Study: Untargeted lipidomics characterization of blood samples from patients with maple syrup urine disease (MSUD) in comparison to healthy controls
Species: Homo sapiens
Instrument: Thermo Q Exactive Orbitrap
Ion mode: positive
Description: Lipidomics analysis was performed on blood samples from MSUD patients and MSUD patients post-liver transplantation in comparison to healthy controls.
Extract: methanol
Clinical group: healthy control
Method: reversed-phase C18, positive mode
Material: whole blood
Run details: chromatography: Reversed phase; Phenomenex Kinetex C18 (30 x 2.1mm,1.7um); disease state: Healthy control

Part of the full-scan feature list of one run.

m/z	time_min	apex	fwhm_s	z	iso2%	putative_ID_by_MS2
457.2710	2.44	4.4e5	6	1	-
802.5934	2.46	5.5e6	13	-	-	C44H85NO9P+
732.5166	2.46	2.5e6	9	1	-
784.5473	2.46	1.4e6	11	1	-
477.3684	2.46	1.0e6	6	1	6
717.5533	2.46	9.6e5	5	-	-
760.5465	2.46	8.3e5	10	1	-
687.5430	2.46	6.4e5	5	-	-	C38H75N2O6P [M+H]+
506.4204	2.46	4.4e5	6	1	-
599.5028	2.46	4.2e5	4	-	-
575.5026	2.46	4.0e5	4	-	-
902.5743	2.49	6.1e5	4	-	-	C47H85NO13P+
675.5427	2.51	5.6e7	4	1	-	SM 32:1;O2, C37H75N2O6P [M+H]+
810.5269	2.51	2.9e6	5	1	-
758.5314	2.51	9.9e5	20	1	-
824.5778	2.51	7.7e5	8	1	-	C44H84NNaO9P+
786.5253	2.51	4.6e5	5	-	-
800.5785	2.53	8.0e6	8	1	-
678.5059	2.53	3.0e6	4	1	-	PC 28:0, C36H72NO8P [M+H]+
826.5935	2.53	7.6e5	10	1	-
858.6307	2.53	5.6e5	8	1	-
433.3308	2.53	4.9e5	9	1	-
701.5581	2.55	4.3e7	4	1	-	SM 34:2;O2, C39H77N2O6P [M+H]+
801.5507	2.55	6.2e6	4	1	-
690.5064	2.55	2.8e6	4	1	-
825.6464	2.55	2.0e6	5	1	-
714.5053	2.55	9.5e5	5	1	-
854.5739	2.55	6.2e5	4	-	-
799.6306	2.55	6.1e5	10	1	-
575.5024	2.55	5.5e5	4	1	-
836.5421	2.57	7.3e6	4	1	-
829.6766	2.57	4.6e6	6	1	15
804.6080	2.57	2.1e6	8	1	13
594.4850	2.57	7.5e5	4	-	-	C32H69NO6P+
804.5534	2.57	5.9e5	5	-	-
689.5581	2.59	4.9e7	4	1	-
812.5422	2.59	4.7e7	4	1	14
904.5893	2.59	7.0e6	5	1	-
788.5425	2.59	6.4e6	4	1	-	PS 36:2, C42H78NO10P [M+H]+
429.3721	2.59	2.9e6	5	-	-	C29H49O2+
627.5338	2.59	2.7e6	5	-	-
754.5368	2.59	2.6e6	5	1	-
803.5975	2.59	2.5e6	13	-	-
721.5836	2.59	1.7e6	4	1	-
727.5731	2.59	1.3e6	5	-	-	SM 36:3;O2, C41H79N2O6P [M+H]+
366.3726	2.59	9.7e5	5	1	-
692.5675	2.59	8.4e5	4	-	-
880.5893	2.59	7.9e5	5	-	-	PI 36:2, C45H83O13P [M+NH4]+
834.5239	2.59	7.8e5	4	1	-
716.5216	2.59	6.3e5	8	1	-
603.5334	2.59	4.4e5	4	1	-
827.6619	2.61	6.3e6	5	1	-
730.5369	2.61	5.9e6	4	1	-	C40H77NO8P+
838.5571	2.61	5.5e6	5	1	-
447.3464	2.61	3.5e6	5	1	5
719.5686	2.61	3.1e6	5	1	-	C39H79N2O7P [M+H]+
505.3994	2.61	5.0e5	5	-	-
830.5678	2.63	1.5e6	4	1	-
715.5736	2.63	1.2e6	5	-	-
780.5526	2.66	9.8e6	5	1	-	PC 36:5, C44H78NO8P [M+H]+
756.5526	2.66	8.2e6	6	1	-
692.5217	2.66	2.5e6	5	1	10
577.5180	2.66	7.6e5	5	1	-
385.3459	2.66	4.1e5	6	-	-
703.5736	2.68	2.9e8	5	1	10
462.1458	2.68	9.2e6	4	1	23
706.5376	2.68	8.8e6	5	1	-	C38H76NO8P [M+H]+
862.6236	2.68	4.4e6	4	-	-	Hex2Cer 34:1;O2, C46H87NO13 [M+H]+
744.5527	2.68	3.1e6	6	1	-
445.1193	2.68	3.1e6	4	1	21
725.5553	2.68	2.5e6	5	-	-
776.5797	2.68	7.8e5	5	1	-
761.6275	2.68	6.1e5	5	-	-
790.5579	2.70	1.9e7	5	1	-
840.5730	2.70	4.9e6	5	1	14
738.5057	2.70	4.3e5	10	1	-
806.5678	2.72	6.6e7	5	1	-
732.5524	2.72	5.2e7	5	1	-
729.5892	2.72	3.5e7	5	1	-	SM 36:2;O2, C41H81N2O6P [M+H]+
840.6198	2.72	6.7e6	4	1	-
832.5833	2.72	4.5e6	5	1	-
369.3510	2.72	4.4e6	4	-	-	C27H45+
770.5670	2.72	2.7e6	5	1	-
816.5729	2.72	1.2e6	5	-	-	PS 38:2, C44H82NO10P [M+H]+
794.5654	2.72	1.1e6	5	-	-	C45H81NO8P+
1487.1466	2.72	7.9e5	4	-	-
714.5061	2.72	6.8e5	4	1	-
616.1747	2.72	6.3e5	5	-	-
716.5608	2.72	6.1e5	9	-	-
820.5235	2.72	5.6e5	5	-	-
1461.1327	2.72	5.6e5	5	1	-
855.6932	2.72	4.5e5	8	-	-
605.5485	2.72	4.3e5	9	-	-	C39H74O5 [M+H-H2O]+
758.5680	2.74	6.2e8	4	1	-	C42H81NO8P+
782.5678	2.74	2.4e8	5	1	-
717.5892	2.74	1.4e7	5	1	-	SM 35:1;O2, C40H81N2O6P [M+H]+
184.0732	2.74	4.1e6	20	1	-	C5H15NO4P+
816.6202	2.74	3.6e6	4	-	-
764.5208	2.74	3.1e6	5	1	-	C43H75NO8P+
759.6425	2.74	1.8e6	4	-	-
804.5483	2.74	9.6e5	5	1	-
189.6395	2.74	9.5e5	4	-	-
195.6396	2.74	4.5e5	8	-	-
808.5825	2.76	4.0e7	5	1	-
720.5523	2.76	4.1e6	6	1	11
796.5235	2.76	1.3e6	5	-	-	C42H80KNO8P+
690.5059	2.76	1.2e6	5	-	-
700.5706	2.76	1.1e6	4	-	-	HexCer 34:1;O2, C40H77NO8 [M+H]+
820.5841	2.76	6.4e5	5	-	-	C47H83NO8P+
784.5822	2.78	1.3e8	5	1	-
716.5214	2.78	2.2e7	4	1	-	C39H75NO8P+
740.5214	2.78	2.1e7	4	1	-
746.5680	2.78	6.8e6	5	1	-
842.6323	2.78	1.0e6	6	-	-
734.5682	2.80	1.1e8	4	1	-
731.6052	2.80	8.5e7	4	1	12
742.5354	2.80	1.5e7	5	1	-
772.5834	2.80	1.4e7	5	1	-	C43H82NO8P [M+H]+
766.5729	2.80	1.4e7	5	1	-
766.5366	2.80	1.2e7	5	1	-
796.5829	2.80	4.9e6	5	1	-
748.5269	2.80	2.0e6	5	1	-
756.5504	2.80	1.4e6	4	-	-
1465.1633	2.80	1.1e6	6	-	-
1477.0918	2.80	5.1e5	5	-	-
768.5877	2.82	1.6e7	5	1	22	C44H82NO7P [M+H]+
742.5731	2.82	1.1e7	5	1	-	C40H82NNaO7P+
792.5883	2.82	2.1e6	6	1	-	PC O-38:6, C46H82NO7P [M+H]+
754.5363	2.82	5.6e5	5	-	-
760.5837	2.84	4.9e8	5	1	12	C42H82NO8P [M+H]+
724.5265	2.84	2.3e7	5	1	14
536.1646	2.84	2.1e7	5	1	29
834.5991	2.84	1.4e7	5	1	-
794.6040	2.84	1.1e7	5	1	-
757.6210	2.84	1.0e7	5	1	-
700.5262	2.84	2.8e6	4	-	-	C39H75NO7P+
692.5215	2.84	2.5e6	4	-	-	C37H75NO8P+
798.5964	2.84	2.0e6	6	1	-	C45H85NO8P+
818.6372	2.84	1.6e6	6	1	-
780.5881	2.84	1.0e6	5	-	-
774.5416	2.84	5.4e5	12	-	-	C45H77NO7P+
730.5388	2.84	4.0e5	7	-	-
810.5991	2.86	1.1e8	5	1	-
750.5420	2.86	9.0e6	7	1	-
748.5841	2.86	4.4e6	4	1	-
783.6363	2.86	3.8e6	5	1	-	C45H87N2O6P [M+H]+
1478.1121	2.86	1.7e6	4	1	43
832.5825	2.86	6.4e5	5	-	-
756.5869	2.86	4.9e5	6	-	-
786.5993	2.89	2.7e8	5	1	-	C44H85NO8P+
718.5373	2.89	4.7e7	4	1	11
836.6137	2.89	7.3e6	6	1	-
718.5724	2.89	6.2e6	5	1	-	PC O-32:1, C40H80NO7P [M+H]+
809.6516	2.89	4.1e6	4	-	-
745.6212	2.89	3.6e6	5	-	-
844.6526	2.89	1.4e6	5	-	-
792.5527	2.89	1.2e6	6	1	-
782.6037	2.89	8.9e5	5	-	-
824.5565	2.89	7.8e5	5	-	-	C44H84KNO8P+
577.5194	2.89	7.6e5	4	-	-	C37H69O4+
803.6609	2.89	4.8e5	4	1	-
868.6530	2.89	4.3e5	7	-	-
812.6131	2.91	6.1e7	5	1	14	C46H87NO8P+
768.5528	2.91	3.7e7	4	1	13
744.5528	2.91	2.5e7	5	1	-
744.5888	2.91	1.3e7	5	1	-
774.5994	2.91	1.3e7	5	1	13
520.5083	2.91	3.1e6	7	-	-	Cer 34:1;O2, C34H67NO3 [M+H-H2O]+
794.5675	2.91	2.9e6	5	1	-
738.5424	2.91	2.1e6	5	1	17	C42H77NO7P+
771.6369	2.91	1.9e6	5	-	-	SM 39:2;O2, C44H87N2O6P [M+H]+
429.3722	2.91	1.8e6	4	1	-	C29H49O2+
668.6175	2.91	1.6e6	4	1	-
746.6043	2.93	2.5e7	5	1	-
776.5577	2.93	4.9e6	5	1	-	C45H79NO7P+
1311.8498	2.93	3.9e6	4	1	-
1328.8763	2.93	2.1e6	4	1	-
732.5537	2.93	2.1e6	5	1	-	C40H79NO8P+
800.6146	2.93	1.7e6	5	1	-
820.6196	2.93	1.3e6	7	1	-	PC O-40:6, C48H86NO7P [M+H]+
870.6677	2.93	6.5e5	4	-	-
824.6119	2.93	6.0e5	5	-	-
759.6364	2.95	4.6e7	5	1	12	SM 38:1;O2, C43H87N2O6P [M+H]+
763.6028	2.95	2.8e7	5	1	-
796.6197	2.95	1.4e7	5	1	17
702.5421	2.95	1.3e7	5	1	15	C39H77NO7P+
772.6200	2.95	8.2e6	9	1	-	PC O-36:2, C44H86NO7P [M+H]+
838.6299	2.95	5.6e6	6	1	17
1337.8655	2.95	3.4e6	5	-	-
822.6345	2.95	2.8e6	6	1	-
1354.8923	2.95	1.6e6	5	-	-
734.6047	2.95	7.5e5	5	1	-	PC O-33:0, C41H84NO7P [M+H]+
758.6045	2.95	6.4e5	5	-	-
788.6149	2.97	1.9e8	5	1	14	PC 36:1, C44H86NO8P [M+H]+
811.6674	2.97	1.1e8	5	1	-	SM 42:3;O2, C47H91N2O6P [M+H]+
785.6522	2.97	6.0e7	5	1	-
752.5579	2.97	5.3e7	5	1	18
778.5734	2.97	1.1e7	5	1	-
728.5579	2.97	7.7e6	5	1	-
610.1834	2.97	3.4e6	5	1	35
846.6682	2.97	2.5e6	5	-	-
595.5877	2.97	1.4e6	4	-	-
638.6550	2.97	4.3e5	4	-	-
746.5689	2.99	3.4e7	5	1	-
796.5838	2.99	3.7e6	6	1	-	C45H83NO8P+
815.6328	2.99	3.7e6	6	1	-
532.4391	2.99	2.4e6	5	-	-
1134.7866	2.99	1.3e6	5	1	-
634.5398	2.99	1.3e6	4	-	-
716.5579	2.99	1.2e6	5	-	-	C40H79NO7P+
766.5749	2.99	1.1e6	6	1	-
1108.7703	2.99	1.0e6	5	1	-
515.4125	2.99	9.3e5	4	-	-
848.6489	2.99	7.9e5	7	1	-
749.5798	2.99	6.8e5	7	-	-
550.2170	2.99	5.6e5	4	1	-
777.6179	2.99	4.9e5	5	-	-
799.6680	3.01	3.5e7	5	1	-	SM 41:2;O2, C46H91N2O6P [M+H]+
773.6528	3.01	1.9e7	5	-	-	SM 39:1;O2, C44H89N2O6P [M+H]+
748.6206	3.01	1.9e7	4	1	12
663.4531	3.01	6.4e6	4	-	-	C42H64O4P+
680.4794	3.01	4.5e6	4	-	-
831.6939	3.01	3.2e6	5	1	-
696.6497	3.01	2.1e6	4	1	-
825.6839	3.01	1.5e6	4	-	-
802.6312	3.01	1.4e6	5	1	-	PC 37:1, C45H88NO8P [M+H]+
772.5845	3.01	1.3e6	4	-	-
829.6786	3.01	1.2e6	5	1	-
550.6278	3.01	8.6e5	5	1	-
838.6854	3.01	5.9e5	5	-	-
821.6503	3.01	4.9e5	4	-	-
780.5894	3.03	1.8e7	4	1	19
1339.8814	3.03	1.2e7	5	1	35
774.6341	3.03	1.0e7	6	1	-	PC O-36:1, C44H88NO7P [M+H]+
1356.9081	3.03	5.7e6	4	1	31
972.7333	3.03	3.9e6	6	1	-
824.6504	3.03	2.7e6	5	1	-	PC O-40:4, C48H90NO7P [M+H]+
946.7171	3.03	1.2e6	7	-	-	C52H99NO13 [M+H]+
264.2683	3.03	8.9e5	5	1	-
130.1590	3.03	8.3e5	21	-	-
1361.8614	3.03	5.2e5	5	-	-
666.6378	3.03	4.7e5	4	-	-
813.6829	3.05	3.4e8	6	1	-	C47H94N2O6P+
787.6677	3.05	2.3e8	5	1	14
730.5735	3.05	1.2e7	5	1	17
816.6464	3.05	2.5e6	4	1	-
610.5398	3.05	2.0e6	5	1	8
850.6671	3.05	1.9e6	6	1	-	PC O-42:5, C50H92NO7P [M+H]+
809.6501	3.05	1.6e6	6	-	-
684.2013	3.05	9.6e5	5	-	-
845.7210	3.05	8.9e5	4	-	-
685.2005	3.05	6.9e5	4	-	-
159.0415	3.05	5.9e5	24	-	-
686.2017	3.05	5.3e5	4	-	-
185.0572	3.05	5.1e5	26	-	-
203.4183	3.05	5.1e5	5	-	-
565.5661	3.07	2.1e7	4	1	-
839.6987	3.07	9.7e6	5	1	-	SM 44:3;O2, C49H95N2O6P [M+H]+
1136.8017	3.07	3.2e6	4	1	29
835.6652	3.07	2.9e6	5	1	-
876.6825	3.07	2.0e6	6	1	-	PC O-44:6, C52H94NO7P [M+H]+
871.7370	3.07	1.6e6	5	1	-
826.6653	3.07	1.5e6	5	-	-
756.5892	3.07	1.2e6	5	1	-	C43H83NO7P+
637.5590	3.07	9.7e5	8	-	-
806.6033	3.07	9.6e5	5	-	-
851.6378	3.07	7.7e5	5	1	-
842.6614	3.07	4.8e5	5	-	-	PC 40:2, C48H92NO8P [M+H]+
624.2356	3.09	2.5e6	4	1	38
833.7089	3.09	1.9e6	4	1	-
623.6193	3.09	1.8e6	6	-	-
801.6840	3.11	6.9e7	4	1	14
827.6995	3.11	8.8e6	5	1	-
974.7491	3.11	2.9e6	4	-	-	C54H103NO13 [M+H]+
776.6525	3.11	2.3e6	4	1	-
1367.9131	3.11	1.2e6	6	1	-
808.6205	3.11	8.9e5	6	1	-
662.5715	3.11	4.6e5	5	-	-
313.2734	3.11	4.5e5	5	-	-
339.2892	3.11	4.2e5	4	-	-
638.5714	3.13	3.5e6	4	1	-	DG 36:2, C39H72O5 [M+NH4]+
620.5974	3.13	3.1e6	4	1	-	Cer 40:2;O2, C40H77NO3 [M+H]+
758.6049	3.13	1.4e6	5	1	-
852.6829	3.13	1.3e6	9	1	-	PC O-42:4, C50H94NO7P [M+H]+
758.2227	3.13	6.2e5	4	-	-
815.6992	3.16	4.1e8	5	1	15
841.7146	3.16	1.5e7	6	1	-	SM 44:2;O2, C49H97N2O6P [M+H]+
646.6128	3.16	7.8e6	5	-	-	Cer 42:3;O2, C42H79NO3 [M+H]+
837.6809	3.16	4.5e6	6	1	-
878.6989	3.16	2.5e6	5	1	-	C52H97NO7P+
873.7523	3.16	2.3e6	5	1	-
853.6541	3.16	1.8e6	5	-	-
784.6199	3.16	6.9e5	6	1	-
834.6365	3.16	5.8e5	4	-	-
904.7141	3.16	4.4e5	6	1	-
593.5975	3.18	5.2e6	4	-	-
698.2543	3.18	5.1e6	4	1	52
634.6130	3.18	2.3e6	4	-	-	C41H79NO3 [M+H]+
854.6979	3.18	1.9e6	6	1	-
810.6364	3.18	6.0e5	5	-	-
663.5715	3.18	5.9e5	10	1	-
829.7150	3.20	2.5e7	5	1	15
698.6076	3.20	7.9e6	6	1	13
369.3514	3.20	3.7e6	5	1	-	C27H45+
739.6343	3.20	2.8e6	5	1	-
696.5921	3.20	1.7e6	8	1	-
614.5716	3.20	1.1e6	4	-	-
737.6189	3.20	9.7e5	8	1	-
768.6875	3.20	6.1e5	4	-	-
293.2109	3.20	5.4e5	4	-	-
851.6963	3.20	4.7e5	4	-	-
719.5370	3.20	4.6e5	5	-	-
679.5652	3.20	4.5e5	8	-	-
722.6070	3.20	4.0e5	5	1	-
648.6287	3.22	6.2e7	5	1	-
622.6133	3.22	2.4e7	5	1	-
630.6182	3.22	1.5e7	5	1	-	Cer 42:2;O2, C42H81NO3 [M+H-H2O]+
706.6815	3.22	2.6e6	4	-	-
735.7330	3.22	1.5e6	4	1	-
804.6832	3.22	1.4e6	4	1	18	PC O-38:0, C46H94NO7P [M+H]+
264.2684	3.22	1.1e6	5	-	-
786.6366	3.22	7.7e5	5	-	-
749.7485	3.22	7.3e5	4	-	-
904.7584	3.22	6.7e5	10	1	-
843.7309	3.24	3.8e7	4	1	16
872.7090	3.24	1.1e6	5	1	-
857.7173	3.24	1.0e6	6	-	-
865.7126	3.24	8.9e5	4	-	-
846.6938	3.24	8.8e5	4	-	-
880.7122	3.24	8.0e5	9	1	-
636.6290	3.26	6.8e6	5	1	-	Cer 41:1;O2, C41H81NO3 [M+H]+
772.2735	3.26	5.4e6	5	1	-
668.6547	3.26	1.3e6	6	-	-
906.7740	3.26	1.2e6	5	1	-
662.6442	3.26	1.1e6	5	-	-	Cer 43:2;O2, C43H83NO3 [M+H]+
666.6390	3.26	5.7e5	9	1	-
984.7981	3.28	9.3e5	4	-	-
650.6442	3.30	4.9e7	5	1	14
632.6339	3.30	1.3e7	5	1	19	Cer 42:1;O2, C42H83NO3 [M+H-H2O]+
676.6599	3.30	3.6e6	5	1	-
672.6260	3.30	2.1e6	5	1	-
737.7487	3.30	2.0e6	5	1	-
708.6970	3.30	1.9e6	5	-	-
734.6286	3.30	1.6e6	4	-	-	TG 42:3, C45H80O6 [M+NH4]+
647.5755	3.30	1.2e6	4	-	-
751.7641	3.30	1.0e6	4	-	-
658.6489	3.30	7.1e5	6	-	-	Cer 44:2;O2, C44H85NO3 [M+H-H2O]+
833.7170	3.30	4.0e5	5	-	-
684.6132	3.33	1.4e7	4	1	-
369.3516	3.33	6.1e6	5	1	4	C27H45+
367.3359	3.33	3.2e6	5	1	-
664.6595	3.33	2.8e6	5	1	-	Cer 43:1;O2, C43H85NO3 [M+H]+
139.1231	3.33	1.7e6	97	1	-	C8H15N2+
153.1388	3.33	1.6e6	105	-	-	C9H17N2+
874.7239	3.33	1.5e6	5	1	20	C50H100NO8P [M+H]+
478.3891	3.33	1.5e6	37	1	-	C29H52NO4+
858.7287	3.33	1.3e6	5	1	39	PC O-42:1, C50H100NO7P [M+H]+
654.6650	3.33	7.1e5	5	-	-
900.7399	3.33	6.7e5	4	1	-	PC 44:1, C52H102NO8P [M+H]+
687.5693	3.33	4.7e5	5	1	-
1018.8188	3.33	4.2e5	5	-	-
663.5707	3.35	4.5e6	4	1	-
890.7792	3.35	1.1e6	10	1	-
760.6421	3.35	4.9e5	5	-	-
678.6759	3.37	4.7e6	5	1	-	Cer 44:1;O2, C44H87NO3 [M+H]+
636.6655	3.37	4.1e6	4	-	-
383.3308	3.37	3.8e6	8	1	-
660.6651	3.37	1.0e6	5	1	-
862.7488	3.37	4.3e5	8	1	-
762.6602	3.39	1.8e6	4	1	-
788.6746	3.39	1.3e6	6	1	-
888.7646	3.39	8.9e5	9	1	-
892.7929	3.39	7.2e5	6	1	19
712.6451	3.41	1.3e7	6	1	-
814.6908	3.41	3.2e6	5	-	-
429.3728	3.41	5.5e5	9	1	-
683.6163	3.41	4.1e5	9	-	-
790.6915	3.43	7.5e6	4	1	-	TG 46:3, C49H88O6 [M+NH4]+
840.7069	3.43	2.2e6	5	1	-
726.6600	3.43	4.4e5	5	-	-	C44H88NO6+
816.7064	3.45	1.3e7	5	1	-
892.7381	3.45	1.5e6	5	-	-	TG 54:8, C57H94O6 [M+NH4]+
866.7227	3.45	1.3e6	5	1	-	C55H96NO6+
778.6912	3.45	8.3e5	5	1	-	TG 45:2, C48H88O6 [M+NH4]+
792.7068	3.48	3.6e7	4	1	-
766.6908	3.48	1.6e7	5	-	-	TG 44:1, C47H88O6 [M+NH4]+
740.6757	3.48	1.5e7	4	1	13
868.7378	3.48	9.5e6	4	1	-
842.7221	3.48	8.0e6	5	1	-	TG 50:5, C53H92O6 [M+NH4]+
918.7536	3.48	1.6e6	5	-	-
830.7226	3.48	6.2e5	4	1	-
804.7069	3.48	6.0e5	5	1	-	C50H94NO6+
818.7219	3.50	3.6e7	5	1	-
844.7375	3.50	3.2e7	4	1	-
894.7533	3.50	1.0e7	5	1	-
780.7063	3.50	2.2e6	5	1	-
130.1591	3.50	1.4e6	28	-	-
807.7240	3.50	1.2e6	5	-	-
944.7684	3.50	1.0e6	5	-	-
754.6911	3.50	8.9e5	5	1	-
